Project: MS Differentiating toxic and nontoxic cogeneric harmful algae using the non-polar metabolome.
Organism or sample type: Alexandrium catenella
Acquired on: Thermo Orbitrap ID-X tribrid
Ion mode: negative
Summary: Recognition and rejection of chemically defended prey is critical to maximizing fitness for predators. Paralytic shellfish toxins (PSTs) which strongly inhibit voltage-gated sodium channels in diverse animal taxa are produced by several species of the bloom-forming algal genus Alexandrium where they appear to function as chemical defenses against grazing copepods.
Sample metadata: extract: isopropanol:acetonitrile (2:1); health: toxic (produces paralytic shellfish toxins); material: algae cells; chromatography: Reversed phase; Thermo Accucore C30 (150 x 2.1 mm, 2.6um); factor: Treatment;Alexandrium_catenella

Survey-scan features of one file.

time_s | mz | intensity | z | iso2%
354 | 369.035 | 7.8e4 | - | -
354 | 399.026 | 7.4e4 | - | -
354 | 926.673 | 7.0e4 | - | -
355 | 999.697 | 2.3e5 | - | -
355 | 452.923 | 7.8e4 | - | -
355 | 383.014 | 7.4e4 | - | -
355 | 232.985 | 7.4e4 | - | -
355 | 836.313 | 7.3e4 | 1 | -
355 | 567.007 | 7.2e4 | - | -
355 | 811.594 | 2.3e5 | 1 | -
355 | 1002.536 | 1.5e5 | 1 | -
355 | 1025.713 | 8.1e4 | 1 | -
356 | 1000.574 | 2.1e5 | 1 | 34
356 | 883.524 | 1.3e5 | 1 | -
356 | 672.870 | 9.1e4 | - | -
356 | 1100.799 | 1.3e5 | 1 | -
356 | 707.527 | 1.2e5 | 1 | -
356 | 1045.679 | 8.0e4 | - | -
356 | 338.988 | 7.9e4 | - | -
356 | 445.012 | 7.1e4 | - | -
357 | 1368.732 | 2.2e5 | 1 | 32
357 | 509.459 | 1.7e5 | 1 | -
358 | 997.555 | 2.8e5 | 1 | -
358 | 977.490 | 8.5e4 | 1 | -
358 | 1027.566 | 8.5e4 | 1 | -
358 | 1382.749 | 8.5e4 | 1 | -
358 | 218.989 | 8.3e4 | - | -
358 | 561.036 | 7.9e4 | - | -
358 | 417.017 | 7.6e4 | - | -
359 | 259.002 | 1.7e5 | - | -
360 | 1071.682 | 1.9e5 | 1 | 26
360 | 735.578 | 8.0e4 | - | -
360 | 262.995 | 7.3e4 | - | -
360 | 176.998 | 7.1e4 | - | -
360 | 308.998 | 1.4e5 | - | -
360 | 209.004 | 7.1e4 | - | -
361 | 291.008 | 1.4e5 | - | -
361 | 383.014 | 8.6e4 | - | -
361 | 351.008 | 7.9e4 | - | -
361 | 547.022 | 7.1e4 | - | -
361 | 192.989 | 1.4e5 | - | -
361 | 1043.684 | 1.0e5 | 1 | -
361 | 214.994 | 7.4e4 | - | -
362 | 1109.554 | 2.4e5 | 1 | 38
362 | 667.515 | 2.3e5 | 1 | -
362 | 300.992 | 1.1e5 | - | -
362 | 1131.551 | 7.3e4 | 1 | -
363 | 987.544 | 1.3e5 | - | -
363 | 1946.152 | 1.2e5 | 1 | -
363 | 401.005 | 9.4e4 | - | -
363 | 533.043 | 8.4e4 | - | -
363 | 583.038 | 8.3e4 | - | -
363 | 218.989 | 7.6e4 | - | -
363 | 998.577 | 3.4e5 | - | -
363 | 451.002 | 9.5e4 | - | -
364 | 1191.740 | 1.8e5 | 1 | 36
364 | 986.541 | 1.1e5 | - | -
364 | 316.948 | 8.6e4 | - | -
364 | 547.059 | 7.3e4 | - | -
364 | 368.999 | 8.5e4 | - | -
364 | 230.987 | 7.2e4 | - | -
365 | 593.082 | 9.2e4 | - | -
365 | 579.027 | 8.7e4 | - | -
365 | 194.989 | 8.1e4 | - | -
365 | 376.985 | 7.2e4 | - | -
365 | 248.961 | 2.6e5 | - | -
366 | 345.104 | 1.6e5 | - | -
366 | 469.030 | 1.3e5 | - | -
366 | 1147.713 | 1.2e5 | 1 | 45
366 | 384.935 | 9.9e4 | - | -
366 | 483.045 | 7.6e4 | - | -
366 | 777.565 | 1.8e5 | 1 | -
366 | 323.013 | 1.5e5 | - | -
366 | 946.650 | 1.1e5 | - | -
366 | 180.989 | 8.7e4 | - | -
366 | 497.025 | 8.7e4 | - | -
366 | 401.042 | 7.4e4 | - | -
367 | 299.099 | 3.0e5 | - | -
367 | 408.991 | 8.7e4 | - | -
367 | 351.008 | 8.2e4 | - | -
368 | 694.534 | 2.3e5 | - | -
368 | 602.528 | 1.9e5 | 1 | -
368 | 719.547 | 1.9e5 | 1 | -
368 | 919.631 | 8.6e4 | 1 | -
368 | 749.499 | 1.2e5 | 1 | -
368 | 629.547 | 7.6e4 | - | -
369 | 681.512 | 8.8e4 | - | -
369 | 1063.564 | 2.8e5 | 1 | -
369 | 1018.513 | 2.2e5 | 1 | 27
369 | 723.535 | 1.9e5 | 1 | -
369 | 925.682 | 1.6e5 | 1 | -
369 | 1312.941 | 1.2e5 | 1 | -
369 | 1112.569 | 9.4e4 | - | -
369 | 1059.624 | 9.3e4 | - | -
370 | 1207.584 | 1.0e5 | - | -
370 | 1215.534 | 8.7e4 | 1 | -
370 | 1094.574 | 7.8e4 | - | -
370 | 1962.150 | 3.8e5 | 1 | -
370 | 1577.135 | 3.5e5 | 1 | 47
370 | 945.647 | 2.0e5 | - | -
370 | 1143.571 | 1.5e5 | - | -
370 | 1954.148 | 1.4e5 | 1 | -
370 | 1000.575 | 1.4e5 | - | -
370 | 1109.554 | 1.4e5 | 1 | -
370 | 242.987 | 1.3e5 | - | -
370 | 415.001 | 1.1e5 | - | -
370 | 1005.598 | 1.0e5 | - | -
370 | 1020.788 | 9.3e4 | - | -
370 | 1002.476 | 8.8e4 | - | -
370 | 865.475 | 7.1e4 | - | -
371 | 1576.131 | 2.2e5 | - | -
371 | 173.436 | 1.8e5 | - | -
371 | 1265.672 | 1.7e5 | 1 | -
371 | 1121.698 | 1.5e5 | - | -
371 | 1111.497 | 1.4e5 | 1 | -
371 | 1952.146 | 1.1e5 | - | -
371 | 973.681 | 8.0e4 | - | -
371 | 1499.866 | 7.9e4 | - | -
371 | 1028.561 | 3.2e5 | 1 | 35
371 | 1004.543 | 2.4e5 | 1 | -
371 | 1123.554 | 2.3e5 | 1 | -
371 | 173.435 | 1.6e5 | - | -
371 | 1108.588 | 1.6e5 | 1 | -
371 | 1225.574 | 1.0e5 | 1 | -
371 | 1332.851 | 9.3e4 | - | -
371 | 380.999 | 7.1e4 | - | -
371 | 447.007 | 7.0e4 | - | -
372 | 1147.546 | 3.8e5 | 1 | 39
372 | 1083.564 | 2.7e5 | - | -
372 | 1953.150 | 2.4e5 | - | -
372 | 611.564 | 2.3e5 | - | -
372 | 1419.752 | 1.6e5 | 1 | -
372 | 1161.562 | 1.5e5 | 1 | -
372 | 998.586 | 1.3e5 | - | -
372 | 1055.561 | 1.2e5 | 1 | -
372 | 1066.577 | 1.2e5 | 1 | -
372 | 1095.576 | 1.1e5 | - | -
372 | 697.878 | 1.1e5 | - | -
372 | 1003.465 | 7.4e4 | - | -
372 | 224.996 | 7.1e4 | - | -
373 | 1122.701 | 1.2e5 | - | -
373 | 1208.587 | 1.2e5 | - | -
373 | 1099.550 | 1.1e5 | - | -
373 | 1069.531 | 1.0e5 | - | -
373 | 899.666 | 9.7e4 | - | -
373 | 1085.535 | 9.3e4 | - | -
373 | 1239.591 | 8.6e4 | - | -
373 | 1160.502 | 8.4e4 | - | -
373 | 933.683 | 3.1e5 | 1 | 32
373 | 1003.540 | 2.8e5 | - | -
373 | 1144.574 | 1.2e5 | - | -
373 | 1193.568 | 1.1e5 | - | -
373 | 283.001 | 1.1e5 | - | -
373 | 1259.749 | 1.1e5 | 1 | -
373 | 336.993 | 1.0e5 | - | -
373 | 1097.731 | 9.7e4 | 1 | -
373 | 170.833 | 8.5e4 | - | -
374 | 1418.748 | 2.3e5 | - | -
374 | 1111.564 | 1.3e5 | - | -
374 | 386.989 | 7.9e4 | - | -
374 | 873.647 | 7.1e4 | - | -
374 | 1266.793 | 3.9e5 | 1 | 27
374 | 1022.691 | 1.6e5 | 1 | -
374 | 1848.082 | 1.6e5 | 1 | -
375 | 935.519 | 3.5e5 | 1 | -
375 | 677.545 | 1.0e5 | - | -
375 | 1302.793 | 9.0e4 | - | -
375 | 942.677 | 9.0e4 | - | -
375 | 1082.713 | 8.0e4 | 1 | -
375 | 218.989 | 7.7e4 | - | -
375 | 233.005 | 7.5e4 | - | -
375 | 959.699 | 3.6e5 | 1 | 17
375 | 1115.670 | 2.4e5 | 1 | -
375 | 1322.330 | 2.0e5 | 1 | 77
375 | 949.495 | 9.6e4 | - | -
375 | 1183.658 | 8.6e4 | 1 | -
376 | 1321.329 | 1.4e5 | - | -
376 | 259.002 | 1.4e5 | - | -
376 | 803.589 | 1.0e5 | 1 | -
376 | 485.005 | 7.2e4 | - | -
376 | 368.998 | 7.1e4 | - | -
376 | 433.048 | 8.1e4 | - | -
376 | 533.006 | 7.4e4 | - | -
377 | 996.677 | 3.8e5 | 1 | 22
377 | 692.340 | 2.2e5 | 1 | -
377 | 1050.692 | 1.4e5 | - | -
377 | 695.547 | 1.1e5 | - | -
377 | 598.541 | 1.0e5 | - | -
377 | 337.029 | 9.5e4 | - | -
378 | 1064.664 | 1.0e5 | 1 | -
378 | 385.010 | 9.2e4 | - | -
378 | 1956.066 | 1.2e5 | - | -
378 | 351.008 | 8.5e4 | - | -
379 | 829.605 | 2.3e5 | 1 | -
379 | 897.592 | 7.2e4 | - | -
379 | 923.720 | 7.1e4 | - | -
379 | 170.987 | 7.0e4 | - | -
379 | 1101.468 | 3.3e5 | 1 | 40
379 | 1071.473 | 2.5e5 | 1 | 48
379 | 1929.982 | 2.1e5 | 1 | -
